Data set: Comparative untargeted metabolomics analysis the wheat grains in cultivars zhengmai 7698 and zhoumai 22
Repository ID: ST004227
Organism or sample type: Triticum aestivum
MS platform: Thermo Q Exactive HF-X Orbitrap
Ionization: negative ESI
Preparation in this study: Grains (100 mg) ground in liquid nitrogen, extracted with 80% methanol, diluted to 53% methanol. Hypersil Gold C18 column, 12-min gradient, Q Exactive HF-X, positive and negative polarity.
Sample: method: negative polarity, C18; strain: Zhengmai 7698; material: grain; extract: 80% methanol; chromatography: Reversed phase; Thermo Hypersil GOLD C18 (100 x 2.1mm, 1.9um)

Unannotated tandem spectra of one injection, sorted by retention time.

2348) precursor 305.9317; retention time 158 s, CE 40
71.899 / 33%, 98.001 / 100%, 128.036 / 91%, 143.047 / 95%, 149.193 / 35%, 160.009 / 39%, 173.046 / 39%, 272.090 / 66%, 301.003 / 93%

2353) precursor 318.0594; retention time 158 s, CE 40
115.004 / 47%, 128.036 / 34%, 221.843 / 100%, 300.988 / 31%

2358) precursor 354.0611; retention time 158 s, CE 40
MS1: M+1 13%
158.895 / 13%, 218.212 / 100%, 284.686 / 16%, 301.006 / 24%, 354.066 / 55%

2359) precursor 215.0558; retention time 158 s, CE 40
71.013 / 40%, 115.920 / 12%, 117.020 / 16%, 126.912 / 35%, 126.948 / 100%, 132.917 / 12%, 142.907 / 11%, 147.030 / 13%, 150.989 / 23%, 169.000 / 27%, 170.903 / 25%, 170.939 / 35%, 170.961 / 10%

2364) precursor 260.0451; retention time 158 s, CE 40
79.956 / 21%, 93.034 / 13%, 119.049 / 45%, 128.035 / 14%, 130.087 / 15%, 148.010 / 12%, 180.066 / 44%, 199.009 / 24%, 214.948 / 10%, 214.972 / 10%, 215.003 / 12%, 216.857 / 12%, 221.842 / 100%, 223.838 / 51%

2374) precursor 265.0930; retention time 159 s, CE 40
59.013 / 68%, 71.013 / 50%, 89.024 / 96%, 111.008 / 40%, 112.985 / 50%, 119.035 / 34%, 136.985 / 51%, 150.145 / 30%, 152.895 / 47%, 196.961 / 48%, 256.039 / 34%, 265.095 / 100%

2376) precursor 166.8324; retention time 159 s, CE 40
53.942 / 8%, 98.955 / 17%, 108.021 / 14%, 110.934 / 12%, 123.008 / 10%, 123.045 / 22%, 124.016 / 11%, 138.928 / 96%, 139.040 / 9%, 152.011 / 74%, 166.832 / 100%

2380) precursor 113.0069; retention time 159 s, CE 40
62.396 / 100%, 68.995 / 59%

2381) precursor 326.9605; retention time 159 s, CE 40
102.948 / 96%, 146.939 / 93%, 175.172 / 40%, 301.000 / 100%

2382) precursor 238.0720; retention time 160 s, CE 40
53.929 / 26%, 159.894 / 29%, 163.040 / 30%, 180.068 / 100%, 219.953 / 27%, 238.074 / 70%

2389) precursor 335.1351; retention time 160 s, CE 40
59.013 / 23%, 79.027 / 15%, 101.024 / 19%, 172.977 / 21%, 198.938 / 19%, 198.958 / 39%, 199.992 / 16%, 260.931 / 14%, 266.946 / 28%, 299.287 / 16%, 300.999 / 30%, 306.977 / 19%, 335.135 / 100%

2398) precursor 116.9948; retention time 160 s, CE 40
53.185 / 69%, 73.029 / 100%, 88.682 / 74%, 89.360 / 76%, 95.758 / 74%

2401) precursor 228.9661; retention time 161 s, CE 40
50.984 / 10%, 117.019 / 25%, 129.004 / 26%, 138.965 / 47%, 154.960 / 26%, 157.000 / 13%, 158.822 / 12%, 161.046 / 23%, 182.956 / 100%, 182.979 / 25%, 210.953 / 72%, 217.004 / 93%, 228.965 / 68%

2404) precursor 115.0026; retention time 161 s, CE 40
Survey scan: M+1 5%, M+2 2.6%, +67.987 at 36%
56.660 / 78%, 57.434 / 79%, 76.322 / 100%, 97.147 / 84%

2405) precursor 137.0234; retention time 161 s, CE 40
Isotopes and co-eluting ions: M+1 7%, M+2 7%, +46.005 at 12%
50.496 / 97%, 57.673 / 97%, 61.666 / 89%, 78.322 / 94%, 80.747 / 83%, 82.023 / 81%, 88.402 / 80%, 90.626 / 82%, 91.411 / 100%

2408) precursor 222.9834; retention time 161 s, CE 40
74.990 / 6%, 87.008 / 7%, 89.006 / 12%, 91.021 / 58%, 92.995 / 20%, 128.133 / 4%, 129.019 / 9%, 135.011 / 100%, 139.002 / 17%, 150.952 / 6%, 154.997 / 8%, 158.989 / 13%, 177.042 / 4%, 179.039 / 8%, 194.927 / 7%, 217.745 / 33%, 222.984 / 5%

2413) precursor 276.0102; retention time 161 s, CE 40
53.019 / 18%, 102.948 / 23%, 164.033 / 35%, 181.899 / 27%, 186.022 / 100%, 192.180 / 21%, 195.076 / 20%, 230.013 / 26%, 232.026 / 33%, 248.027 / 56%

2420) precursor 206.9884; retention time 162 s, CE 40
73.029 / 4%, 75.002 / 15%, 118.992 / 50%, 139.000 / 100%, 161.045 / 14%, 162.925 / 9%, 162.982 / 78%, 206.991 / 20%

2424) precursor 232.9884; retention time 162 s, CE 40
145.009 / 85%, 164.928 / 44%, 188.943 / 29%, 188.998 / 100%, 214.915 / 47%, 218.998 / 21%, 232.991 / 100%

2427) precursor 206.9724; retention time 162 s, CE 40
73.029 / 5%, 75.002 / 13%, 118.992 / 50%, 139.000 / 100%, 161.045 / 15%, 162.925 / 10%, 162.982 / 79%, 206.974 / 28%

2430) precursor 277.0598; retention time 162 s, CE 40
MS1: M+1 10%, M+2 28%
115.004 / 35%, 117.020 / 25%, 139.001 / 35%, 220.992 / 100%, 233.092 / 25%

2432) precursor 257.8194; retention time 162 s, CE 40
73.029 / 21%, 117.018 / 61%, 128.036 / 15%, 183.914 / 19%, 196.122 / 10%, 208.995 / 10%, 211.952 / 13%, 219.846 / 47%, 221.843 / 100%, 257.822 / 13%

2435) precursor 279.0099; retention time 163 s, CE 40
54.485 / 20%, 55.548 / 22%, 59.528 / 21%, 62.357 / 23%, 69.170 / 25%, 117.019 / 100%, 161.460 / 23%, 204.631 / 23%, 216.403 / 35%, 216.462 / 23%, 221.514 / 27%, 221.536 / 69%

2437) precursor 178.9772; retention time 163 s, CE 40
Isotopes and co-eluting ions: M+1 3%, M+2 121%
59.013 / 6%, 89.024 / 4%, 90.997 / 38%, 92.995 / 5%, 134.987 / 100%, 136.014 / 6%, 150.953 / 11%, 178.979 / 38%

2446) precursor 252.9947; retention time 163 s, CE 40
102.877 / 58%, 115.003 / 100%, 139.001 / 86%, 156.999 / 68%, 170.041 / 50%, 184.996 / 83%, 217.020 / 55%, 217.067 / 49%

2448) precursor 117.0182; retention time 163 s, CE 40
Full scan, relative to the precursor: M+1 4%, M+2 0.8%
53.149 / 77%, 58.414 / 72%, 61.138 / 66%, 62.378 / 70%, 62.381 / 100%, 62.873 / 70%, 71.507 / 70%, 74.202 / 64%, 104.532 / 91%, 108.898 / 66%

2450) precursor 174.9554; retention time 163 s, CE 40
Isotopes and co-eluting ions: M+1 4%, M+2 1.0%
117.018 / 6%, 118.965 / 31%, 146.960 / 100%, 174.955 / 16%

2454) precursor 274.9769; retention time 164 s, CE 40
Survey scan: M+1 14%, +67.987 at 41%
61.542 / 9%, 62.387 / 15%, 139.000 / 91%, 206.988 / 76%, 216.207 / 100%

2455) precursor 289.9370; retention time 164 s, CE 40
62.373 / 24%, 63.730 / 16%, 64.571 / 15%, 105.911 / 17%, 167.783 / 19%, 181.513 / 17%, 217.550 / 100%, 261.891 / 19%

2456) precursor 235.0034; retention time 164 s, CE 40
51.908 / 31%, 72.930 / 29%, 96.960 / 100%, 130.995 / 33%

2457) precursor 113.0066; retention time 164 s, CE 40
65.473 / 72%, 68.995 / 100%, 73.127 / 79%, 89.177 / 67%, 92.906 / 66%

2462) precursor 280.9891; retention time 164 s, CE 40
87.008 / 80%, 139.001 / 81%, 152.989 / 51%, 158.820 / 38%, 176.979 / 46%, 216.922 / 98%, 234.935 / 100%, 280.989 / 54%

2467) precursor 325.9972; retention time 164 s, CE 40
136.099 / 22%, 139.002 / 24%, 146.026 / 22%, 252.001 / 40%, 279.860 / 50%, 300.967 / 41%, 301.010 / 100%

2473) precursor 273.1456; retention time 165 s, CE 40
116.884 / 39%, 117.018 / 41%, 136.986 / 100%, 204.974 / 60%, 227.070 / 88%, 263.712 / 35%

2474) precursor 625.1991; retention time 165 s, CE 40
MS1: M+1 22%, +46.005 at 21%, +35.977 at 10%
277.166 / 42%, 300.978 / 100%, 301.012 / 56%, 595.005 / 43%

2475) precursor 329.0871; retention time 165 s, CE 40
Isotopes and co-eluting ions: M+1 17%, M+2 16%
61.987 / 24%, 184.092 / 15%, 217.050 / 100%, 300.970 / 24%, 301.003 / 26%

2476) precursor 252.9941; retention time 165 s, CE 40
96.960 / 8%, 117.019 / 10%, 139.001 / 11%, 152.917 / 7%, 157.000 / 13%, 184.996 / 19%, 214.033 / 100%, 214.058 / 17%, 252.994 / 9%

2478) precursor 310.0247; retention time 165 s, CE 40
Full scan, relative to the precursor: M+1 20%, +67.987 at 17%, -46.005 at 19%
81.065 / 31%, 156.877 / 28%, 190.020 / 37%, 193.059 / 26%, 205.867 / 30%, 218.015 / 41%, 264.022 / 100%, 301.000 / 83%

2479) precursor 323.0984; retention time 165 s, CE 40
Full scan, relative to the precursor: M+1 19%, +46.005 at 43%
59.013 / 71%, 78.958 / 100%, 104.089 / 53%, 147.119 / 52%, 266.112 / 47%, 300.993 / 81%, 316.123 / 55%, 323.101 / 69%

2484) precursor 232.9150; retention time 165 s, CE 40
54.976 / 15%, 72.987 / 18%, 87.040 / 18%, 136.932 / 32%, 145.008 / 100%, 153.066 / 18%, 164.928 / 33%, 186.948 / 18%, 188.943 / 25%, 188.998 / 89%, 214.915 / 42%, 219.152 / 74%, 219.179 / 34%
